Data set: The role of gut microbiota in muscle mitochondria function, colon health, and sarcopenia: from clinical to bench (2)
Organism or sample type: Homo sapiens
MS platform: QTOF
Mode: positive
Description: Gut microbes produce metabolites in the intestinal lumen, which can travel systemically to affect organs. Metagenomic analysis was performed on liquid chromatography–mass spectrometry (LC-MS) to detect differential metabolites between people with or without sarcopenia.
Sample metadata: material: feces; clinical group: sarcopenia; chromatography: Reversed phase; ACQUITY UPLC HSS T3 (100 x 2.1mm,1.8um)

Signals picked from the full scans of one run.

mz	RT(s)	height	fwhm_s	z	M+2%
225.123	143	1.6e3	4	-	-
325.175	144	9.9e3	3	1	-
171.033	144	3.9e3	3	-	-
231.054	144	3.0e3	3	-	-
153.023	144	2.7e3	3	-	-
303.111	144	2.5e3	2	-	-
115.075	144	2.3e3	3	-	-
69.070	144	2.0e3	3	-	-
209.128	145	4.5e3	3	-	-
539.230	145	4.4e3	5	1	-
355.195	145	1.8e3	8	1	-
200.047	146	1.0e4	3	1	27
154.042	146	8.5e3	2	1	29
297.181	146	6.8e3	3	1	-
299.172	148	1.9e4	3	1	-
187.181	149	3.2e5	4	1	-
170.154	149	7.8e3	4	1	-
103.123	149	1.7e3	4	-	-
86.097	150	1.7e4	4	1	-
209.163	150	1.6e3	4	-	-
272.168	151	1.0e4	11	1	-
100.076	152	5.1e3	3	-	-
258.217	152	1.6e3	3	-	-
196.095	152	1.6e3	5	-	-
251.139	152	4.4e3	3	1	-
325.176	153	8.7e4	3	1	1
316.154	153	5.8e3	3	1	-
377.178	153	3.9e3	5	-	-
228.123	154	1.0e4	3	1	-
114.092	156	4.5e3	3	-	-
158.118	156	3.1e3	3	-	-
240.123	156	3.1e3	3	-	-
319.136	156	2.9e3	3	-	-
211.083	156	1.9e3	2	-	-
216.122	157	2.0e3	3	-	-
245.186	157	1.9e3	3	-	-
295.166	157	1.3e5	3	1	1
271.166	158	1.2e5	11	-	-
321.154	159	2.8e3	4	1	15
305.157	159	4.4e4	2	1	2
300.202	159	2.2e4	2	1	-
283.175	159	1.8e4	2	1	-
321.131	159	3.9e3	2	1	-
328.132	160	2.1e3	6	-	-
341.171	161	1.3e4	3	1	-
297.180	161	1.2e4	3	1	-
248.114	161	7.1e3	3	1	-
188.164	162	2.0e3	3	-	-
201.159	163	5.6e3	3	1	-
254.102	163	2.5e3	3	-	-
223.142	163	1.8e3	3	-	-
215.081	164	2.6e3	5	1	-
304.121	164	2.5e3	3	1	-
264.134	165	5.0e3	3	-	-
319.165	165	8.7e3	3	1	-
114.092	165	4.3e3	3	-	-
245.186	166	2.9e3	7	1	-
210.113	166	1.7e3	3	-	-
156.102	166	2.3e3	11	-	-
251.175	166	2.2e3	4	-	-
174.113	168	2.0e3	9	-	-
327.191	168	2.6e3	4	1	-
349.176	168	1.7e3	4	-	-
285.180	168	1.7e3	3	-	-
311.161	169	1.1e5	3	1	1
223.107	169	3.9e3	2	-	-
196.097	170	3.3e3	3	1	-
214.108	170	1.8e3	2	-	-
314.175	171	2.5e4	3	1	2
239.139	171	1.8e3	3	-	-
256.133	171	4.1e4	3	1	1
221.165	172	1.3e5	4	1	1
309.181	172	1.6e4	3	1	-
358.165	172	1.0e4	3	1	-
204.138	172	2.6e3	4	1	-
349.183	173	1.7e4	2	1	-
86.096	173	3.4e3	4	-	-
365.157	173	2.1e3	3	-	-
91.055	173	1.7e3	4	-	-
344.228	173	2.4e4	2	1	2
327.200	173	5.1e3	2	1	-
385.175	174	3.3e3	3	1	-
297.180	174	6.0e3	5	1	-
325.176	175	3.2e4	4	1	-
335.160	175	8.7e3	4	1	-
171.092	176	1.9e3	3	1	-
180.102	177	1.1e4	3	1	-
162.055	177	5.6e3	3	1	-
208.060	177	3.3e3	3	-	-
230.043	177	2.7e3	3	-	-
286.144	178	2.3e3	3	1	-
148.076	179	1.9e3	3	-	-
185.129	181	4.8e3	3	-	-
309.181	181	6.2e3	3	1	-
225.123	182	3.2e3	2	-	-
113.096	182	2.0e3	3	-	-
110.065	182	1.4e4	3	1	-
82.071	182	2.2e3	3	-	-
223.044	182	1.6e3	3	-	-
229.097	184	2.8e3	3	1	-
158.096	184	5.3e3	3	1	-
388.254	185	1.6e4	2	1	-
185.107	185	1.2e4	3	1	-
231.113	185	1.1e4	3	1	-
393.209	185	9.2e3	2	1	-
371.227	185	1.7e3	2	-	-
333.181	186	2.3e3	8	-	-
344.186	187	6.3e4	3	1	2
183.092	187	5.7e3	11	1	-
100.076	188	4.6e3	3	-	-
188.128	188	2.1e3	3	-	-
247.144	188	1.6e3	3	-	-
210.111	189	2.1e3	5	-	-
228.123	191	2.4e3	3	-	-
226.107	191	2.2e3	3	-	-
248.164	191	3.5e3	6	-	-
201.197	192	7.3e4	3	1	-
342.169	192	1.6e3	3	1	-
275.139	192	5.8e3	4	1	-
391.186	193	1.3e4	5	1	3
249.161	193	3.1e3	3	1	-
349.175	194	7.6e3	4	1	-
302.196	194	4.5e3	3	1	-
304.212	194	1.6e3	4	1	-
432.280	194	1.4e4	2	1	-
158.118	194	8.7e3	3	1	-
437.235	194	6.0e3	2	1	-
215.175	195	5.8e3	3	1	-
237.157	195	2.5e3	3	-	-
274.144	196	1.9e3	4	-	-
258.206	196	1.7e3	3	-	-
274.201	197	2.1e3	2	-	-
235.181	199	9.5e5	4	1	1
86.097	199	4.5e4	4	1	-
257.162	199	4.4e3	4	1	-
170.117	202	3.1e3	3	1	-
188.128	202	2.9e3	4	-	-
156.101	202	1.9e3	4	-	-
476.306	203	1.3e4	2	1	-
481.261	203	5.1e3	2	1	-
322.201	204	2.9e3	3	-	-
183.092	206	2.1e3	5	-	-
232.190	207	2.3e3	3	-	-
279.207	208	3.3e3	3	1	-
495.295	210	2.3e3	5	1	-
520.332	211	1.1e4	3	1	-
525.287	211	3.6e3	2	1	-
121.102	211	3.3e3	3	-	-
191.107	211	2.1e3	3	-	-
267.120	212	9.7e3	3	1	-
209.117	212	3.5e3	3	-	-
227.127	212	2.7e3	4	-	-
181.122	212	1.6e3	4	-	-
604.352	215	1.9e3	3	-	-
269.174	216	1.8e3	3	-	-
564.358	218	8.3e3	3	1	-
569.313	218	3.2e3	3	1	-
170.118	220	1.1e4	5	1	-
188.128	220	5.8e3	5	-	-
156.102	220	4.8e3	5	1	-
138.092	220	2.8e3	5	-	-
250.180	221	7.2e3	3	1	-
648.378	221	1.8e3	3	1	-
211.133	222	3.1e3	3	1	-
265.105	222	3.7e3	3	1	-
186.113	223	2.9e3	3	-	-
225.112	223	1.6e3	6	-	-
608.384	224	6.7e3	2	1	-
613.339	224	2.4e3	2	1	-
692.404	227	1.6e3	3	1	-
226.144	227	2.4e3	5	-	-
251.175	227	2.1e3	4	1	-
227.128	228	2.2e3	4	1	-
249.110	228	1.6e3	3	-	-
652.410	229	4.6e3	3	1	-
215.212	231	3.4e3	3	1	-
119.085	232	2.8e3	3	-	-
115.075	232	1.9e3	3	-	-
325.162	232	5.0e3	3	1	-
203.143	232	3.4e3	3	1	-
159.116	232	3.2e3	3	-	-
249.149	232	1.9e3	3	-	-
221.153	232	1.7e3	3	-	-
134.060	233	2.0e3	3	-	-
257.090	234	5.5e3	3	1	-
235.107	234	5.4e3	3	1	-
100.076	235	4.0e3	3	-	-
696.436	235	3.3e3	2	1	-
202.144	235	3.2e3	3	-	-
224.125	235	2.1e3	3	-	-
339.191	236	5.5e3	3	1	-
229.191	237	8.9e3	3	1	-
251.173	237	3.4e3	3	1	-
250.180	237	2.0e3	4	-	-
325.175	239	4.1e3	5	1	-
347.157	240	2.4e3	4	1	-
740.461	240	2.1e3	3	1	-
146.060	245	3.3e4	3	1	-
130.065	245	3.6e3	4	1	-
243.090	247	4.1e3	3	1	-
611.342	251	3.9e3	4	1	-
395.196	253	1.8e3	9	1	-
218.212	257	1.8e4	3	1	-
263.175	258	2.2e3	3	-	-
637.323	259	2.8e4	3	1	5
107.070	261	4.3e3	8	-	-
163.133	262	1.2e4	8	1	-
185.115	262	7.1e4	7	1	-
89.060	262	3.7e3	8	-	-
397.212	263	7.2e3	10	1	-
261.101	263	3.6e3	6	1	-
353.207	263	9.8e3	4	1	-
448.342	265	2.0e4	3	1	-
262.238	265	3.9e3	3	1	-
281.005	265	5.8e3	3	1	8
470.264	266	1.1e4	3	1	-
210.113	266	2.6e3	5	-	-
361.173	267	8.4e3	3	1	5
182.081	267	6.6e3	3	1	-
699.355	267	5.0e3	2	1	-
339.191	267	4.4e3	3	1	-
164.071	267	3.6e3	3	-	-
335.196	267	2.4e3	4	1	-
375.189	267	2.3e3	8	1	-
355.186	268	2.3e3	6	1	-
486.270	269	1.6e3	5	1	-
237.154	269	9.1e4	3	1	1
178.117	269	2.4e4	3	1	-
259.135	269	1.2e4	3	1	-
177.110	269	1.1e4	3	-	-
473.299	269	1.0e4	2	1	-
448.342	270	2.4e4	3	1	3
236.147	270	2.7e3	3	-	-
176.102	270	1.6e3	3	-	-
611.343	271	1.7e4	4	1	4
361.173	272	4.3e3	3	1	-
182.082	272	3.9e3	3	1	-
164.070	272	2.3e3	3	-	-
314.160	272	2.2e3	6	1	-
699.356	272	1.7e3	2	-	-
305.186	276	4.1e4	5	1	2
184.097	276	2.0e3	7	-	-
323.196	276	1.2e4	5	1	4
345.178	276	9.7e3	4	1	4
168.102	276	4.3e3	4	1	-
667.366	276	3.6e3	3	1	-
196.097	276	2.2e3	6	-	-
448.342	277	2.1e4	4	1	3
430.331	277	1.4e4	3	1	3
181.024	277	2.6e3	4	-	-
770.530	277	2.1e3	3	1	-
229.141	277	9.2e3	4	1	-
207.159	277	6.3e3	4	1	-
593.332	278	1.2e4	3	1	-
200.128	280	5.2e3	3	1	-
183.078	281	1.8e3	2	-	-
595.350	284	8.9e5	7	1	5
633.298	284	3.1e3	5	1	-
617.330	284	1.6e4	5	1	5
625.359	287	3.3e4	5	1	4
353.207	288	1.7e3	3	1	-
321.181	289	1.8e4	3	1	3
343.163	289	5.1e3	3	1	-
641.353	289	3.2e3	2	1	-
663.334	289	2.1e3	2	1	-
305.185	289	1.8e3	4	1	-
180.102	289	2.4e3	4	-	-
448.341	292	2.5e3	6	-	-
212.128	292	2.3e3	4	-	-
389.204	294	4.3e3	3	1	-
335.196	298	1.3e4	3	1	2
210.113	298	9.8e3	7	1	-
498.306	298	3.3e3	3	1	-
503.261	298	3.1e3	3	1	-
357.178	298	2.5e3	7	1	-
481.279	298	2.1e3	3	1	-
445.257	298	1.7e3	3	1	-
625.360	298	7.8e4	5	1	4
505.276	299	8.3e3	3	1	-
500.321	299	8.3e3	3	1	-
447.274	299	4.0e3	3	1	-
483.294	299	2.6e3	3	1	-
611.343	299	2.0e3	13	1	-
987.561	299	2.0e3	2	1	-
429.262	299	1.7e3	3	1	-
448.341	303	2.7e3	7	1	-
498.306	304	1.6e4	3	1	4
481.279	304	1.6e4	3	1	3
503.261	304	8.3e3	3	1	-
519.234	304	2.2e3	3	1	-
414.336	307	5.9e3	3	1	-
432.347	307	5.7e3	4	1	-
353.206	307	5.0e3	3	1	-
593.332	307	7.0e3	3	1	-
446.326	308	2.6e3	5	1	-
547.326	308	1.8e3	4	1	-
329.077	308	3.3e3	3	-	-
307.096	309	5.0e4	3	1	2
243.134	309	1.1e4	3	1	-
448.342	318	4.4e3	4	1	-
321.181	318	3.7e3	4	1	-
335.197	319	1.1e4	3	1	-
357.179	319	1.6e3	3	-	-
210.113	320	7.3e3	3	1	-
389.204	320	4.7e3	3	1	-
246.243	321	1.2e4	3	1	-
490.353	322	1.8e4	3	1	-
549.344	323	6.2e4	3	1	-
290.269	325	3.5e3	3	1	-
551.358	326	1.3e4	3	1	5
472.342	326	3.0e3	4	1	-
430.331	331	2.1e3	5	1	-
490.354	331	4.2e5	5	1	3
307.202	331	9.1e3	3	1	-
329.184	331	3.6e3	3	1	-
180.102	331	1.8e3	4	-	-
534.378	334	5.1e3	3	1	-
720.350	337	4.3e3	3	1	29
337.212	337	3.2e3	3	1	-
359.194	337	2.2e3	3	-	-
305.185	337	2.1e3	3	1	29
128.026	339	3.7e3	3	-	-
398.342	342	6.4e4	3	1	2
397.212	342	1.5e4	4	1	-
379.295	342	4.2e3	6	1	-
399.227	342	3.1e3	4	1	-
244.191	347	1.8e3	3	-	-
226.180	348	3.3e3	3	1	-
266.173	348	2.9e3	3	-	-
400.357	350	3.3e3	3	1	-
382.154	350	1.9e3	3	-	-
259.144	357	3.0e3	2	1	-
504.331	357	2.0e3	3	1	-
325.198	359	1.9e3	4	-	-
416.353	361	3.9e4	3	1	2
488.337	365	1.3e4	3	1	-
470.264	365	2.0e3	5	1	-
301.154	372	3.0e3	3	1	-
227.126	373	1.4e5	5	1	1
87.044	373	5.7e4	5	1	-
333.181	373	4.3e4	3	1	1
205.143	373	1.5e4	5	1	-
243.099	373	1.9e3	5	-	-
303.111	373	1.9e3	4	-	-
490.353	374	8.0e4	4	1	2
323.183	376	3.2e3	3	1	-
274.275	379	1.8e5	3	1	1
318.301	382	6.3e4	3	1	1
591.316	384	2.3e3	4	1	-
362.326	386	5.7e3	4	1	-
474.357	395	3.5e3	4	1	-
472.341	396	1.7e3	4	1	-
423.321	398	5.0e3	3	1	-
445.303	398	4.0e3	3	1	-
228.196	399	9.6e3	8	-	-
250.177	399	6.6e3	8	1	-
292.235	412	4.3e4	3	1	1
185.115	412	2.8e3	82	1	-
291.229	413	1.8e3	4	-	-
277.180	420	2.9e3	3	1	-
609.338	420	2.3e3	2	1	19
424.248	420	2.2e3	4	1	-
317.172	420	2.1e3	3	-	-
508.253	424	3.8e3	3	1	-
595.349	429	2.1e4	3	1	29
619.345	429	2.8e3	3	1	-
478.243	432	2.3e3	5	1	-
302.306	434	5.0e4	3	1	1
443.287	437	2.3e3	3	1	-
346.332	437	9.9e3	4	1	-
415.211	441	7.8e3	3	1	-
437.193	441	2.5e3	3	1	-
180.978	442	1.7e3	122	-	-
291.159	443	3.1e3	3	1	-
177.054	443	2.2e3	3	-	-
443.288	444	3.5e3	3	1	-
421.306	444	1.9e3	2	1	-
403.295	444	1.7e3	3	1	-
256.964	450	1.6e3	191	-	-
625.358	452	1.6e3	3	1	-
414.215	454	1.6e3	3	-	-
393.287	455	8.8e4	3	1	1
376.260	455	3.1e4	3	1	2
398.242	455	2.7e4	3	1	2
773.492	455	3.1e3	2	1	-
803.543	459	3.1e4	2	1	8
391.284	459	2.2e4	3	1	-
413.266	459	1.1e4	3	1	-
798.586	459	3.5e3	2	1	11
373.274	459	3.3e3	3	1	-
888.518	459	2.2e3	2	1	-
291.195	460	3.9e3	3	1	-
460.269	463	1.9e3	4	-	-
415.212	464	1.3e5	3	1	2
432.239	464	8.1e4	3	1	2
437.194	464	3.6e4	4	1	2
453.167	464	1.5e4	3	1	6
119.085	464	6.6e3	4	1	-
851.396	464	4.2e3	2	1	11
281.139	464	3.2e3	3	1	-
